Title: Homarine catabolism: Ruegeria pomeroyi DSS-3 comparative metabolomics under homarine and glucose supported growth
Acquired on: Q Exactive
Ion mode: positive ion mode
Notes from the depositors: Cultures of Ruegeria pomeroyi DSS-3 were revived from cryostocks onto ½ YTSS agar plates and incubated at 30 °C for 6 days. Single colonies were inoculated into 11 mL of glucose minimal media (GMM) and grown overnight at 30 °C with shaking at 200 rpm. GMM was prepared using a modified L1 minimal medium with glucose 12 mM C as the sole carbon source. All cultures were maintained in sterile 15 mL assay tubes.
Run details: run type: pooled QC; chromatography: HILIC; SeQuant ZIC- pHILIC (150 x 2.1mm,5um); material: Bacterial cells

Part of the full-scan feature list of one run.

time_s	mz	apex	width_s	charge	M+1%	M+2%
1408	127.0755	1.4e4	16	-	-	-
1409	146.0812	1.4e4	18	-	-	-
1410	166.0462	6.9e4	93	-	-	-
1410	171.1379	1.7e4	19	-	-	-
1410	185.1536	1.4e4	20	-	-	-
1410	132.1020	1.4e4	9	-	-	-
1411	311.9448	2.8e4	39	-	-	-
1411	216.0114	2.3e4	43	-	-	-
1411	140.0168	1.6e4	44	-	-	-
1411	255.9416	1.5e4	46	-	-	-
1412	374.9033	3.7e4	90	-	-	-
1412	217.9501	3.7e4	74	-	-	-
1412	274.9941	2.7e4	59	-	-	-
1412	315.9706	1.7e4	43	-	-	-
1412	177.9765	1.6e4	13	-	-	-
1412	293.0045	1.5e4	13	-	-	-
1412	141.0139	1.5e4	64	-	-	-
1412	145.9344	1.4e4	47	-	-	-
1412	199.0535	1.4e4	6	-	-	-
1413	184.0751	3.4e4	46	-	-	-
1413	346.9819	3.2e4	41	-	-	-
1413	352.9211	1.9e4	23	-	-	-
1413	197.9718	1.5e4	53	-	-	-
1413	107.0859	1.5e4	12	-	-	-
1413	179.9904	1.3e4	7	-	-	-
1414	103.0507	4.8e4	21	-	-	-
1414	351.9373	4.1e4	104	-	-	-
1414	91.0422	1.6e4	28	-	-	-
1414	294.9724	1.4e4	29	-	-	-
1414	61.0514	1.4e4	36	-	-	-
1414	86.0970	1.4e4	8	-	-	-
1415	143.1067	1.5e4	32	-	-	-
1416	370.9818	2.0e4	101	-	-	-
1416	281.9209	1.5e4	14	-	-	-
1416	181.1223	1.4e4	7	-	-	-
1417	181.9388	5.1e4	34	-	-	-
1417	362.9273	1.7e4	48	-	-	-
1418	84.0562	9.3e4	39	-	-	-
1418	344.9552	2.3e4	76	-	-	-
1419	120.0238	9.4e4	42	-	-	-
1419	199.9495	2.4e4	41	-	-	-
1419	185.9406	1.8e4	21	-	-	-
1419	475.8845	1.7e4	26	-	-	-
1419	123.0667	1.5e4	15	-	-	-
1419	84.0120	1.7e4	10	-	-	-
1419	325.9603	1.6e4	46	-	-	-
1420	183.9393	2.0e4	27	-	-	-
1420	487.8902	1.7e4	40	-	-	-
1420	127.0745	1.5e4	8	-	-	-
1420	234.1335	1.4e4	30	-	-	-
1421	200.0341	2.6e4	41	-	-	-
1421	82.5377	1.8e4	17	-	-	-
1421	125.0963	1.7e4	26	-	-	-
1421	158.1176	1.7e4	25	-	-	-
1423	179.0352	3.7e4	26	-	-	-
1423	278.9948	1.9e4	63	-	-	-
1423	148.0605	1.5e4	18	-	-	-
1424	137.0822	6.9e4	12	-	-	-
1424	61.0504	1.9e4	8	-	-	-
1424	120.0558	1.7e4	30	-	-	-
1424	228.9581	1.5e4	16	-	-	-
1424	154.0863	1.5e4	10	-	-	-
1424	198.1487	1.4e4	11	-	-	-
1425	132.9660	2.0e4	11	-	-	-
1425	150.1026	1.8e4	20	-	-	-
1425	327.9437	1.5e4	12	-	-	-
1426	143.0484	7.6e4	54	-	-	-
1426	142.0974	6.0e4	12	-	-	-
1426	154.0444	2.2e4	14	-	-	-
1426	158.0812	2.0e4	6	-	-	-
1426	340.9151	1.8e4	10	-	-	-
1426	105.0433	1.5e4	18	-	-	-
1426	156.9907	1.4e4	19	-	-	-
1426	176.9615	1.4e4	21	-	-	-
1427	257.9676	2.6e4	46	-	-	-
1427	108.0578	2.0e4	109	-	-	-
1427	142.0863	1.6e4	9	-	-	-
1427	275.9279	1.5e4	22	-	-	-
1427	163.0294	1.5e4	58	-	-	-
1428	144.9275	7.5e4	44	-	-	-
1428	137.9807	1.6e4	12	-	-	-
1428	84.0814	1.4e4	11	-	-	-
1429	173.0008	2.2e4	43	-	-	-
1429	117.1138	1.9e4	13	-	-	-
1429	160.0717	1.8e4	12	-	-	-
1429	127.0747	1.7e4	11	-	-	-
1430	216.0951	3.6e4	30	-	-	-
1430	250.9941	1.6e4	7	-	-	-
1430	97.0513	1.4e4	11	-	-	-
1430	133.0972	1.4e4	7	-	-	-
1431	143.0484	9.4e4	9	-	-	-
1431	144.0430	2.6e4	10	-	-	-
1431	77.0394	2.3e4	21	-	-	-
1432	120.0238	1.0e5	14	-	-	-
1432	151.0353	7.7e4	116	-	-	-
1432	136.9498	6.6e4	15	-	-	-
1432	256.1656	1.9e4	36	-	-	-
1432	89.0351	1.9e4	27	-	-	-
1432	218.9486	1.6e4	9	-	-	-
1432	183.1241	1.4e4	13	-	-	-
1433	198.0550	9.6e4	115	-	-	-
1433	200.0880	4.4e4	41	-	-	-
1433	196.0169	3.5e4	23	-	-	-
1433	238.0349	2.2e4	65	-	-	-
1434	120.0559	1.6e4	20	-	-	-
1436	117.1025	9.2e4	17	-	-	-
1436	137.0502	8.1e4	78	-	-	-
1436	181.0477	5.5e4	101	-	-	-
1436	146.0924	2.1e4	7	-	-	-
1436	187.9780	1.8e4	12	-	-	-
1436	107.0859	1.6e4	11	-	-	-
1436	185.1173	1.5e4	38	-	-	-
1436	255.9418	1.4e4	9	-	-	-
1436	174.1125	2.9e4	62	-	-	-
1436	252.1441	2.6e4	28	-	-	-
1436	127.0752	2.0e4	15	-	-	-
1436	112.0396	1.8e4	10	-	-	-
1436	260.9977	1.7e4	6	-	-	-
1436	123.9046	1.4e4	8	-	-	-
1436	219.9710	1.4e4	11	-	-	-
1437	140.9715	2.1e4	26	-	-	-
1437	169.1223	2.1e4	41	-	-	-
1437	199.0533	1.5e4	7	-	-	-
1438	98.9952	2.7e4	44	-	-	-
1438	188.1281	2.2e4	47	-	-	-
1438	281.9208	1.6e4	13	-	-	-
1438	76.0593	1.4e4	8	-	-	-
1439	300.9655	2.2e4	27	-	-	-
1439	135.1017	2.2e4	9	-	-	-
1439	203.9933	1.8e4	7	-	-	-
1439	201.9727	1.8e4	29	-	-	-
1439	183.0284	1.7e4	18	-	-	-
1439	315.9705	1.6e4	13	-	-	-
1439	161.0590	1.5e4	9	-	-	-
1440	143.1067	2.8e4	21	-	-	-
1440	284.9879	2.5e4	21	-	-	-
1440	128.1071	2.0e4	24	-	-	-
1440	95.0401	1.7e4	7	-	-	-
1440	198.1489	1.6e4	11	-	-	-
1440	173.0809	1.5e4	15	-	-	-
1441	437.9252	2.5e4	104	-	-	-
1441	132.1020	2.3e4	16	-	-	-
1441	230.0845	2.0e4	10	-	-	-
1441	113.0349	1.4e4	7	-	-	-
1442	179.0606	6.9e4	98	-	-	-
1442	318.1118	2.4e4	7	-	-	-
1442	140.0169	2.2e4	22	-	-	-
1442	60.0816	1.8e4	8	-	-	-
1443	125.0963	1.7e4	13	-	-	-
1443	112.9316	1.7e4	13	-	-	-
1443	239.9322	1.7e4	24	-	-	-
1443	181.1222	1.6e4	4	-	-	-
1443	253.9651	1.6e4	12	-	-	-
1443	157.9795	1.6e4	23	-	-	-
1443	131.9744	1.5e4	26	-	-	-
1444	143.0483	8.2e4	9	-	-	-
1444	183.0781	3.0e4	50	-	-	-
1444	328.9779	2.1e4	27	-	-	-
1444	304.2481	2.0e4	50	-	-	-
1444	81.0705	1.9e4	8	-	-	-
1444	244.9343	1.4e4	17	-	-	-
1445	137.0710	2.3e4	40	-	-	-
1445	114.0746	2.2e4	36	-	-	-
1445	147.0765	2.0e4	13	-	-	-
1445	247.9604	2.0e4	16	-	-	-
1445	171.0765	1.7e4	9	-	-	-
1445	213.0772	1.5e4	14	-	-	-
1445	144.1383	1.5e4	10	-	-	-
1446	152.1182	2.0e4	6	-	-	-
1446	148.0869	1.8e4	6	-	-	-
1446	123.9505	1.6e4	24	-	-	-
1446	487.8895	1.4e4	5	-	-	-
1446	202.9171	1.4e4	7	-	-	-
1447	150.0914	2.3e4	18	-	-	-
1447	97.0652	2.3e4	60	-	-	-
1447	283.9539	2.0e4	39	-	-	-
1447	276.1957	1.8e4	10	-	-	-
1447	166.0709	1.6e4	8	-	-	-
1448	61.0422	8.9e4	38	-	-	-
1448	122.5473	2.0e4	15	-	-	-
1448	180.1244	1.9e4	9	-	-	-
1448	92.0711	1.7e4	14	-	-	-
1448	230.0647	1.6e4	16	-	-	-
1448	123.9047	1.6e4	15	-	-	-
1449	251.9783	2.4e4	13	-	-	-
1449	107.0859	2.1e4	22	-	-	-
1449	195.0878	1.7e4	12	-	-	-
1450	198.0010	7.6e4	108	-	-	-
1450	174.0010	4.7e4	87	-	-	-
1450	139.1118	2.1e4	8	-	-	-
1450	84.0119	2.0e4	44	-	-	-
1450	120.0907	1.6e4	14	-	-	-
1451	111.0395	6.7e4	56	-	-	-
1451	77.0393	2.8e4	12	-	-	-
1451	340.9147	1.7e4	6	-	-	-
1451	222.1125	1.7e4	16	-	-	-
1451	263.9104	1.5e4	13	-	-	-
1452	155.9942	2.4e4	19	-	-	-
1452	142.9964	2.2e4	28	-	-	-
1452	231.9829	2.2e4	13	-	-	-
1452	144.1019	2.0e4	49	-	-	-
1452	256.9756	1.8e4	5	-	-	-
1452	149.0597	1.6e4	11	-	-	-
1452	102.0343	6.0e4	67	-	-	-
1452	113.0601	2.9e4	10	-	-	-
1452	115.0756	2.2e4	19	-	-	-
1453	260.9121	4.5e4	68	-	-	-
1453	91.0422	2.3e4	28	-	-	-
1453	195.1235	1.6e4	12	-	-	-
1453	200.1280	1.5e4	25	-	-	-
1453	154.0444	1.4e4	5	-	-	-
1453	98.0798	1.4e4	5	-	-	-
1454	130.9330	7.2e4	40	-	-	-
1454	185.1173	1.5e4	13	-	-	-
1454	196.0168	1.5e4	9	-	-	-
1455	113.0349	2.1e4	16	-	-	-
1455	129.0912	1.9e4	34	-	-	-
1455	164.9300	1.6e4	6	-	-	-
1456	419.9149	2.4e4	43	-	-	-
1456	216.0115	2.0e4	16	-	-	-
1456	145.9344	1.9e4	18	-	-	-
1456	158.0811	1.6e4	13	-	-	-
1456	303.9025	1.6e4	7	-	-	-
1456	99.0672	1.4e4	15	-	-	-
1457	173.9925	4.3e4	62	-	-	-
1457	124.0970	3.2e4	11	-	-	-
1457	274.9440	2.7e4	75	-	-	-
1457	199.0414	2.7e4	65	-	-	-
1457	150.0662	2.6e4	51	-	-	-
1457	142.0863	2.1e4	15	-	-	-
1457	256.9758	2.0e4	13	-	-	-
1457	198.1489	1.9e4	14	-	-	-
1457	184.1080	1.9e4	8	-	-	-
1457	230.0847	1.6e4	9	-	-	-
1458	60.0674	3.1e4	44	-	-	-
1458	392.2874	2.6e4	71	-	-	-
1458	199.1804	2.4e4	11	-	-	-
1458	304.2480	2.3e4	17	-	-	-
1458	183.1015	2.0e4	73	-	-	-
1458	188.9415	2.0e4	24	-	-	-
1458	152.1281	2.0e4	16	-	-	-
1459	171.9593	7.6e4	128	-	-	-
1459	138.0342	4.5e4	66	-	-	-
1459	61.0513	2.8e4	27	-	-	-
1459	61.0498	2.6e4	41	-	-	-
1459	82.0270	2.5e4	35	-	-	-
1459	164.0819	2.4e4	18	-	-	-
1459	281.9208	2.3e4	25	-	-	-
1459	112.1124	2.3e4	17	-	-	-
1459	135.0667	2.0e4	10	-	-	-
1459	144.1019	1.7e4	11	-	-	-
1460	138.9689	2.8e4	14	-	-	-
1460	109.0652	2.4e4	7	-	-	-
1460	302.8687	1.7e4	7	-	-	-
1461	143.9968	3.1e4	62	-	-	-
1461	252.1441	2.5e4	14	-	-	-
1461	96.0813	2.4e4	12	-	-	-
1461	234.1336	2.4e4	36	-	-	-
1461	219.9889	2.3e4	8	-	-	-
1461	135.1017	1.8e4	14	-	-	-
1462	155.9818	1.1e5	80	-	-	-
1462	185.0234	3.3e4	53	-	-	-
1462	154.0611	2.3e4	46	-	-	-
1462	163.0752	1.7e4	24	-	-	-
1463	167.0128	7.9e4	128	-	-	-
1463	140.1182	2.8e4	12	-	-	-
1463	158.0150	2.4e4	7	-	-	-
1463	86.0737	2.2e4	9	-	-	-
1463	144.0655	2.0e4	34	-	-	-
1463	71.0498	2.0e4	34	-	-	-
1463	157.1224	1.8e4	17	-	-	-
1463	123.0748	1.7e4	7	-	-	-
1464	111.0808	3.2e4	50	-	-	-
1464	89.0351	2.9e4	33	-	-	-
1464	226.7375	2.4e4	62	-	-	-
1464	120.0558	2.3e4	15	-	-	-
1465	102.0223	4.0e4	69	-	-	-
1465	197.1034	2.1e4	17	-	-	-
1466	77.0394	4.6e4	5	-	-	-
1466	136.9710	3.1e4	43	-	-	-
1466	240.9982	2.6e4	65	-	-	-
1466	225.2071	2.3e4	8	-	-	-
1466	96.0241	2.2e4	46	-	-	-
1466	97.0513	2.0e4	24	-	-	-
1466	183.0877	1.9e4	11	-	-	-
1466	222.1126	1.5e4	10	-	-	-
1467	169.0459	4.2e4	18	-	-	-
1467	229.0723	3.6e4	83	-	-	-
1467	111.0808	3.5e4	10	-	-	-
1467	172.1161	1.8e4	7	-	-	-
1468	175.0390	3.8e4	22	-	-	-
1468	184.0568	3.4e4	50	-	-	-
1468	172.0968	2.7e4	46	-	-	-
1468	196.1191	2.6e4	12	-	-	-
1468	200.0341	2.5e4	20	-	-	-
1468	188.1281	2.5e4	45	-	-	-
1468	114.0746	2.4e4	20	-	-	-
1468	123.0919	2.4e4	14	-	-	-
1468	112.0953	2.3e4	24	-	-	-
1468	247.9832	2.1e4	8	-	-	-
1468	138.0550	1.7e4	13	-	-	-
1468	155.9942	1.6e4	13	-	-	-
1468	144.1131	7.8e4	34	-	-	-
1468	142.0611	6.5e4	56	-	-	-
1468	124.0040	3.8e4	11	-	-	-
1468	171.0877	2.7e4	17	-	-	-
1468	244.1908	2.5e4	49	-	-	-
1468	173.0009	2.0e4	5	-	-	-
1468	184.0374	1.9e4	12	-	-	-
1468	60.0815	1.6e4	10	-	-	-
1468	120.0895	1.6e4	5	-	-	-
1469	105.0662	9.2e4	39	-	-	-
1469	143.0484	8.2e4	29	-	-	-
1469	136.9498	6.7e4	54	-	-	-
1469	77.0393	3.8e4	5	-	-	-
1469	97.0653	2.7e4	11	-	-	-
1469	139.0503	2.4e4	76	-	-	-
1469	155.1067	2.3e4	38	-	-	-
1469	219.9830	2.1e4	6	-	-	-
1469	219.9293	1.6e4	14	-	-	-
1470	70.0407	1.8e4	24	-	-	-
1471	93.0704	1.4e4	13	-	-	-
1472	154.0612	2.7e4	10	-	-	-
1472	125.0963	2.1e4	26	-	-	-
1472	225.2073	1.9e4	5	-	-	-
1472	195.0876	1.7e4	13	-	-	-
1472	253.9651	1.6e4	6	-	-	-
1472	184.1080	1.6e4	11	-	-	-
1472	251.9784	1.4e4	4	-	-	-
1473	88.0511	9.7e4	57	-	-	-
1473	107.0706	3.3e4	68	-	-	-
1473	375.9374	2.9e4	13	-	-	-
1473	181.1223	2.0e4	13	-	-	-
1473	162.0873	1.9e4	8	-	-	-
1473	155.0702	1.9e4	10	-	-	-
1473	107.0859	1.9e4	7	-	-	-
1473	148.0869	1.6e4	7	-	-	-
1474	220.9196	6.2e4	74	-	-	-
1474	154.9478	5.1e4	32	-	-	-
1474	77.0394	4.0e4	8	-	-	-
1474	159.0077	3.0e4	51	-	-	-
1474	346.9818	2.2e4	17	-	-	-
1474	277.0983	2.0e4	7	-	-	-
1474	219.9708	1.9e4	6	-	-	-
1475	127.0753	2.9e4	26	-	-	-
1476	102.0747	6.0e4	47	-	-	-
1476	185.1274	2.5e4	27	-	-	-
1476	98.9951	2.5e4	35	-	-	-
1476	120.0558	2.5e4	17	-	-	-
1476	157.0972	2.4e4	59	-	-	-
1476	131.9743	1.9e4	7	-	-	-
1476	135.1017	1.8e4	20	-	-	-
1477	101.0256	4.2e4	36	-	-	-
1477	453.9028	2.4e4	17	-	-	-
1477	217.9501	2.3e4	6	-	-	-
1477	157.0739	2.2e4	11	-	-	-
1477	302.8688	2.1e4	21	-	-	-
1477	62.0437	1.7e4	8	-	-	-
1477	157.0610	1.5e4	8	-	-	-
1478	252.1442	2.4e4	12	-	-	-
1478	257.9676	2.2e4	8	-	-	-
1478	132.1019	2.2e4	8	-	-	-
1478	122.9700	2.0e4	16	-	-	-
1479	132.9659	4.7e4	28	-	-	-
1479	234.1336	2.9e4	12	-	-	-
1479	281.9208	2.6e4	10	-	-	-
1479	107.0607	2.3e4	48	-	-	-
1479	193.1086	1.9e4	5	-	-	-
1480	143.0483	8.4e4	7	-	-	-
1480	170.9253	4.7e4	52	-	-	-
1480	101.9846	3.1e4	39	-	-	-
1480	149.0557	2.7e4	12	-	-	-
1480	120.0326	2.2e4	9	-	-	-
1480	180.9396	2.2e4	69	-	-	-
1480	123.0919	2.1e4	7	-	-	-
1480	213.0773	1.9e4	8	-	-	-
1480	70.0407	1.6e4	6	-	-	-
1480	203.9933	1.4e4	10	-	-	-
1481	124.0439	4.4e4	25	-	-	-
1481	233.9676	4.0e4	103	-	-	-
1481	91.5429	2.9e4	10	-	-	-
1481	140.0170	2.4e4	27	-	-	-
1481	195.9685	1.5e4	9	-	-	-
1482	113.0600	2.3e4	24	-	-	-
1482	134.0713	2.1e4	21	-	-	-
1482	219.9830	1.5e4	6	-	-	-
1483	226.9364	3.3e4	39	-	-	-
1483	96.0813	2.3e4	14	-	-	-
1483	161.0591	1.5e4	6	-	-	-
1484	104.9082	2.5e4	27	-	-	-
1484	157.1224	2.3e4	14	-	-	-
1484	158.1289	1.7e4	6	-	-	-
1485	259.1474	3.3e4	51	-	-	-
1485	374.9032	3.0e4	17	-	-	-
1485	218.9841	2.6e4	21	-	-	-
1485	219.9708	2.1e4	10	-	-	-
1485	161.9988	1.9e4	10	-	-	-
1485	101.1077	1.8e4	8	-	-	-
1485	204.1238	1.7e4	10	-	-	-
1485	154.0862	1.7e4	8	-	-	-
